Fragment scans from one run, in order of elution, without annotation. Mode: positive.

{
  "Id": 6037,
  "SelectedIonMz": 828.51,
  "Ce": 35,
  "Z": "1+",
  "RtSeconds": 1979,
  "data": [[258.34,176],[294.20,202],[367.54,259],[451.27,155],[455.79,132],[505.23,218],[553.54,999],[554.25,299],[558.71,389],[567.28,180],[573.10,170],[582.32,151],[589.49,170],[635.73,172],[645.56,302],[651.35,186],[653.25,168],[654.31,482],[667.31,364],[670.40,174],[683.51,163],[696.86,262],[697.92,151],[721.76,218],[731.61,235],[735.52,184],[752.89,261],[764.23,278],[769.37,219],[783.85,134],[796.12,197],[796.99,138],[805.73,155],[810.08,687],[811.04,383],[811.82,161]]
}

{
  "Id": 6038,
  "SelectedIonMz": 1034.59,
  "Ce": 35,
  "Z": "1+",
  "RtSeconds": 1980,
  "data": [[581.01,143],[592.53,285],[619.80,121],[644.96,284],[663.99,767],[695.44,999],[696.29,486],[709.58,173],[728.46,599],[740.23,341],[742.45,249],[743.31,545],[768.61,221],[784.09,159],[817.76,94],[829.35,209],[833.14,322],[862.57,157],[918.60,685],[976.60,188],[1006.42,266],[1013.88,242],[1016.30,221]]
}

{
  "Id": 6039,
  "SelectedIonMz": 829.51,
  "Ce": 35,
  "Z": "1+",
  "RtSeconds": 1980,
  "data": [[300.97,94],[337.24,57],[370.90,67],[424.13,133],[455.31,57],[473.11,67],[485.10,160],[505.22,299],[519.21,73],[533.45,187],[534.81,88],[537.37,100],[545.17,98],[547.31,63],[555.41,70],[565.41,77],[569.21,93],[583.35,685],[585.28,95],[623.25,73],[632.28,155],[651.37,61],[653.14,98],[653.96,186],[657.58,103],[680.30,113],[709.98,69],[713.54,65],[797.25,585],[798.00,411],[808.18,67],[811.26,999],[812.31,197],[813.10,86],[820.61,85],[821.25,64]]
}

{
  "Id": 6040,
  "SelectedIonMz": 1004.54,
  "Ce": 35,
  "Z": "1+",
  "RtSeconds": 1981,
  "data": [[297.28,292],[331.15,228],[415.75,396],[443.01,240],[473.29,202],[518.15,542],[588.83,248],[609.17,268],[641.97,408],[675.26,223],[676.51,420],[695.45,999],[696.21,326],[711.17,334],[729.53,273],[759.58,313],[797.21,212],[801.29,247],[811.29,363],[830.41,289],[841.33,528],[857.22,515],[859.30,257],[873.50,292],[919.07,258],[927.97,755],[931.78,965],[936.89,333],[939.63,595],[940.54,505],[968.62,444],[977.90,313],[985.52,892],[986.34,904],[988.68,813],[989.54,223]]
}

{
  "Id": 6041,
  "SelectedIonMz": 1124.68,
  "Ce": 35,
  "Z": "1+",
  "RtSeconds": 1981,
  "data": [[995.48,74],[1038.61,47],[1065.58,457],[1066.58,999],[1105.66,103],[1106.60,239]]
}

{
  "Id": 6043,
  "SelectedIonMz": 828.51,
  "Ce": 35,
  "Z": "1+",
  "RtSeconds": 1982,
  "data": [[303.21,385],[336.57,233],[386.26,309],[433.04,238],[460.30,450],[461.27,259],[489.41,242],[501.05,315],[505.27,238],[527.81,264],[537.09,334],[539.10,322],[611.44,259],[629.05,333],[647.97,287],[652.57,483],[653.39,674],[654.27,314],[658.09,381],[687.02,606],[688.91,231],[693.12,416],[695.76,301],[705.45,263],[745.86,490],[753.45,227],[754.15,758],[756.40,283],[763.57,238],[765.36,510],[774.39,294],[787.86,358],[796.22,415],[805.20,312],[810.28,665],[811.35,999]]
}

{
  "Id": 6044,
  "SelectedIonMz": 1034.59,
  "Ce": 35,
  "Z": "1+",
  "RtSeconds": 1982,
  "data": [[363.49,705],[581.25,631],[615.18,999],[638.43,93],[684.38,327],[696.46,409],[724.72,290],[741.18,342],[743.18,291],[743.78,378],[764.16,351],[835.40,278],[838.24,319],[860.24,443],[922.44,307],[960.31,419],[988.68,134],[1016.48,317]]
}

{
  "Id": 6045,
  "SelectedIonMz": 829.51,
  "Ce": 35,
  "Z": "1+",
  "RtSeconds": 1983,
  "data": [[367.40,59],[424.35,141],[483.40,55],[485.25,90],[505.37,736],[513.42,83],[537.26,44],[538.11,109],[545.20,72],[547.14,50],[558.47,113],[559.33,54],[565.39,91],[569.14,46],[583.32,327],[584.49,87],[597.24,51],[621.34,47],[631.98,59],[639.28,48],[654.24,133],[655.31,93],[667.52,45],[692.51,72],[709.77,106],[743.40,48],[754.83,87],[759.47,51],[793.36,51],[796.48,59],[797.34,527],[798.03,341],[800.99,45],[810.67,95],[811.33,999],[812.98,81]]
}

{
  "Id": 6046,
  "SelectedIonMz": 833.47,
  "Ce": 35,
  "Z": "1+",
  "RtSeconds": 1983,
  "data": [[505.21,999],[569.30,619],[763.32,46]]
}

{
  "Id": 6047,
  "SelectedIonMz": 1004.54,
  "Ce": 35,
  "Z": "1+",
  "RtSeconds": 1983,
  "data": [[360.58,201],[379.03,158],[475.27,152],[503.39,147],[549.85,191],[617.64,184],[627.26,229],[639.50,172],[647.65,136],[649.23,197],[670.42,202],[695.13,294],[711.32,432],[712.42,145],[713.39,172],[754.65,203],[764.34,195],[771.71,130],[834.61,401],[840.57,319],[842.33,568],[845.32,237],[908.77,224],[917.42,470],[926.90,533],[935.36,222],[938.39,475],[950.07,223],[951.89,158],[953.17,142],[966.98,195],[971.24,178],[972.36,169],[986.02,999],[987.97,598],[989.08,420]]
}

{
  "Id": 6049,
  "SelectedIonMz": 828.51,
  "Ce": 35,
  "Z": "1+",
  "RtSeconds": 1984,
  "data": [[303.03,340],[324.90,196],[429.08,273],[447.07,456],[505.29,744],[537.44,230],[538.26,175],[539.17,405],[546.40,194],[550.16,182],[553.17,203],[558.64,968],[565.20,283],[582.64,347],[585.34,235],[654.23,188],[661.32,175],[667.28,224],[681.80,422],[683.69,288],[703.49,171],[705.25,197],[713.37,335],[721.42,208],[723.31,227],[725.65,212],[735.27,844],[747.10,304],[753.82,538],[754.42,413],[765.13,939],[769.37,203],[796.14,999],[809.54,350],[810.50,632],[811.35,819]]
}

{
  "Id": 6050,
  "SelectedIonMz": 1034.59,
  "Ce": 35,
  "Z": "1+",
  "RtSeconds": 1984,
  "data": [[346.85,96],[533.39,56],[580.34,135],[581.27,153],[695.38,999],[696.53,145],[727.48,175],[742.09,56],[743.23,306],[743.97,63],[783.98,149],[872.68,176],[873.69,63],[892.02,43],[905.64,132],[925.65,80],[948.31,57],[950.51,153],[970.09,361],[974.10,151],[975.97,126],[984.47,76]]
}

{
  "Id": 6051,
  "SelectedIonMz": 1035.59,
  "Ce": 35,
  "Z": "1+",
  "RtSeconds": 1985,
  "data": [[379.41,88],[381.34,55],[405.15,60],[533.18,277],[690.43,53],[695.22,999],[696.21,80],[703.05,57],[711.47,85],[719.29,129],[725.33,66],[727.18,100],[743.16,504],[743.94,111],[745.36,61],[775.45,58],[803.30,105],[867.47,97],[873.42,662],[881.42,176],[905.58,52],[907.29,123],[909.37,218],[910.32,123],[922.46,114],[935.16,54],[937.37,868],[949.67,57],[951.08,64],[965.41,77],[989.61,111],[991.41,283],[1003.57,154],[1007.32,102],[1017.43,119],[1018.43,156]]
}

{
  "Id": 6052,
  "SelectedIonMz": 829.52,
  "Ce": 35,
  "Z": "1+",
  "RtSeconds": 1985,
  "data": [[356.07,77],[399.25,53],[473.21,65],[505.30,517],[506.08,70],[529.10,53],[533.18,74],[537.14,50],[547.39,209],[558.94,123],[559.70,58],[565.24,105],[583.42,167],[586.65,69],[593.61,54],[619.28,50],[621.50,112],[631.59,52],[637.43,58],[653.42,134],[654.42,139],[657.07,71],[701.49,155],[710.48,63],[733.43,52],[736.21,63],[743.46,57],[757.18,48],[766.47,90],[782.98,46],[793.03,68],[797.34,351],[797.97,63],[801.22,73],[811.42,999],[812.60,62]]
}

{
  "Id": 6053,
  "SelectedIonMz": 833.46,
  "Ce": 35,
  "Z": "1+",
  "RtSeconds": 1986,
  "data": [[505.25,999],[569.22,599],[671.37,52]]
}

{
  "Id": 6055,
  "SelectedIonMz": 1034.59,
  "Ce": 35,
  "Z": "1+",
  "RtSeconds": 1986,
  "data": [[321.58,90],[361.25,246],[535.24,67],[603.57,48],[695.29,999],[699.45,151],[711.70,40],[720.70,99],[800.63,48],[822.43,55],[873.57,239],[875.37,48],[946.33,67]]
}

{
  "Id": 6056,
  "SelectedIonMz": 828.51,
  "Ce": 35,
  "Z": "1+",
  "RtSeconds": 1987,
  "data": [[303.14,176],[391.07,164],[447.15,491],[462.59,171],[465.12,224],[479.79,240],[485.40,236],[501.16,551],[514.92,155],[519.30,270],[528.23,188],[539.27,940],[556.87,162],[627.77,191],[654.15,291],[666.39,330],[682.44,162],[689.28,224],[690.00,190],[692.96,275],[697.69,175],[699.60,229],[729.01,166],[735.30,665],[739.78,247],[746.53,170],[747.41,594],[754.05,462],[764.66,319],[765.34,999],[786.44,278],[787.97,381],[791.98,447],[810.22,831],[811.22,438],[812.44,285]]
}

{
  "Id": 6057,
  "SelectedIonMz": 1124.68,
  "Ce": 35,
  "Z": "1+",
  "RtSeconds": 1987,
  "data": [[994.54,53],[995.55,67],[1038.60,44],[1065.60,591],[1066.63,999],[1105.65,126],[1106.63,291]]
}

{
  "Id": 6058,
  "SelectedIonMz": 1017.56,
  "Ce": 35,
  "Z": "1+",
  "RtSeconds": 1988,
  "data": [[338.60,257],[434.85,466],[466.44,309],[490.29,158],[493.17,233],[531.24,298],[532.41,546],[574.27,274],[628.33,638],[688.50,601],[695.27,93],[698.43,310],[711.19,218],[725.47,266],[726.23,174],[751.86,356],[765.38,199],[773.97,455],[775.58,332],[810.55,123],[816.35,84],[837.32,336],[856.07,99],[859.34,659],[873.08,365],[929.70,149],[959.19,643],[971.80,306],[981.56,703],[985.52,464],[999.36,999]]
}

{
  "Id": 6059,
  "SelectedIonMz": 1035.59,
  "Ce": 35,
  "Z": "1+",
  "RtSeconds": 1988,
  "data": [[409.28,81],[422.95,80],[518.32,67],[533.40,192],[567.38,63],[599.35,57],[615.35,134],[647.28,83],[695.41,999],[706.62,155],[709.60,219],[711.34,151],[727.46,66],[743.25,648],[767.58,62],[834.75,94],[861.35,219],[867.44,98],[873.36,659],[881.75,61],[887.36,112],[888.18,104],[904.21,63],[906.43,71],[907.60,222],[909.42,324],[917.70,69],[937.24,392],[949.57,152],[961.74,72],[963.38,77],[965.55,124],[973.22,194],[991.57,296],[994.35,111],[1017.56,111]]
}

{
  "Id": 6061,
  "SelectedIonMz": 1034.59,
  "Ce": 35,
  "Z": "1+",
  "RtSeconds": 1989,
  "data": [[331.30,153],[347.14,402],[512.02,536],[545.37,120],[571.45,153],[689.07,635],[695.42,944],[707.99,185],[709.48,270],[713.10,236],[715.40,88],[741.44,153],[743.42,883],[872.19,561],[873.43,443],[950.35,723],[965.66,283],[971.21,201],[981.57,113],[988.48,233],[991.97,88],[998.78,251],[1001.60,194],[1016.25,999],[1017.56,347]]
}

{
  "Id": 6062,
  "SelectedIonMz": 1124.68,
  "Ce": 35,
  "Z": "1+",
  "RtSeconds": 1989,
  "data": [[995.57,79],[1065.79,383],[1066.63,999],[1105.60,60],[1106.58,260]]
}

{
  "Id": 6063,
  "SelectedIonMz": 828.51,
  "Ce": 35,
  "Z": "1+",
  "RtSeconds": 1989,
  "data": [[304.81,261],[347.07,233],[427.58,481],[440.11,219],[447.22,535],[464.95,775],[479.63,264],[483.36,325],[485.73,364],[500.93,975],[505.37,221],[521.11,363],[539.25,563],[546.72,230],[565.34,333],[633.54,222],[635.15,300],[652.79,452],[667.24,568],[692.79,531],[693.58,244],[713.17,370],[743.21,616],[747.47,664],[748.11,298],[753.07,650],[754.08,793],[756.07,345],[765.24,999],[770.27,428],[781.46,264],[806.53,223],[807.28,235],[810.27,925],[811.60,623],[812.97,822]]
}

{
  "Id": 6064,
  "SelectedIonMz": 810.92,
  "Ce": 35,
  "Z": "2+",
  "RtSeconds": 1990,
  "data": [[665.76,80],[666.47,96],[680.04,608],[680.90,61],[722.55,153],[727.99,66],[736.55,999],[737.37,76],[787.78,127],[788.56,110],[793.49,75],[801.58,64],[994.33,52],[1065.48,48],[1164.51,191],[1165.60,122],[1221.60,74],[1222.57,46]]
}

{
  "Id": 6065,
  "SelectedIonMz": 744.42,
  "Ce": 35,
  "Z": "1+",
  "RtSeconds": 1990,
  "data": [[265.22,103],[269.45,105],[280.41,125],[321.37,156],[341.12,142],[346.44,118],[349.23,92],[420.51,87],[453.24,160],[457.22,83],[487.41,86],[526.60,78],[537.22,107],[547.06,663],[553.58,192],[562.52,131],[565.23,482],[570.59,88],[606.78,99],[607.43,91],[608.38,522],[609.43,167],[642.49,110],[653.34,138],[666.61,125],[675.37,145],[693.87,999],[694.54,196],[695.27,153],[703.97,118],[708.71,698],[712.50,140],[724.16,269],[725.37,145],[726.65,306],[728.46,218]]
}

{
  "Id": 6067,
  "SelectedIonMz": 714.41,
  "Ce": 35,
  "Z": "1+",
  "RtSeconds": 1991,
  "data": [[262.09,90],[274.92,454],[277.45,157],[318.29,112],[421.31,240],[423.17,234],[466.25,250],[501.96,542],[505.22,142],[537.29,172],[552.37,999],[559.47,298],[566.30,90],[568.25,314],[609.09,569],[611.39,195],[627.22,480],[645.44,105],[650.78,216],[653.59,468],[668.64,91],[677.99,142],[682.28,810],[696.23,767],[697.25,813]]
}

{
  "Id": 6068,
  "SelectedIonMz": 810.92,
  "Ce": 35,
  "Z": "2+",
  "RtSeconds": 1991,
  "data": [[665.92,131],[679.73,308],[680.41,280],[722.33,96],[722.94,77],[736.58,999],[737.45,56],[788.07,179],[792.77,43],[793.55,84],[994.51,51],[1065.43,62],[1164.52,184],[1165.57,108],[1221.50,67]]
}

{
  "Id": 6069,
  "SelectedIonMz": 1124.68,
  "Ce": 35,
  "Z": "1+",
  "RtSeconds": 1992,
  "data": [[994.56,45],[995.63,70],[1065.66,546],[1066.60,999],[1105.74,149],[1106.62,204]]
}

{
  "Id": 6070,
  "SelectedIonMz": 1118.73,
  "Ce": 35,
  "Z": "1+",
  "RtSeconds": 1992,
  "data": [[436.99,407],[454.95,472],[503.14,448],[509.08,282],[547.46,257],[651.13,224],[662.11,202],[674.26,363],[724.48,224],[729.38,460],[758.64,303],[761.58,146],[802.80,134],[804.57,741],[816.01,171],[826.36,879],[835.97,684],[885.34,330],[892.62,348],[902.06,348],[921.25,283],[956.50,999],[960.20,883],[964.80,258],[986.12,190],[1000.31,550],[1003.32,123],[1020.72,319],[1042.55,852],[1054.72,976],[1058.54,426],[1095.83,909],[1100.29,339]]
}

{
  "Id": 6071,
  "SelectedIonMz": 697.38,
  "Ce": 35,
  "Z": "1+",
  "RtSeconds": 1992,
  "data": [[297.38,40],[327.22,52],[353.13,57],[363.00,45],[387.19,65],[396.30,62],[401.16,276],[476.32,44],[499.38,46],[517.17,316],[525.41,85],[533.57,40],[535.19,166],[537.23,999],[548.95,45],[650.74,78],[653.06,69],[665.30,54],[679.01,176],[679.66,79]]
}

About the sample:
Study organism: Arabidopsis thaliana
Mass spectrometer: LTQ-FT (Thermo Fisher Scientific)
This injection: genotype: wild-type; isolate: KDRI2022_SE20_AT0001; tissue: leaf; organism: Arabidopsis thaliana
Project: Arabidopsis thaliana leaf metabolite analysis for a software test
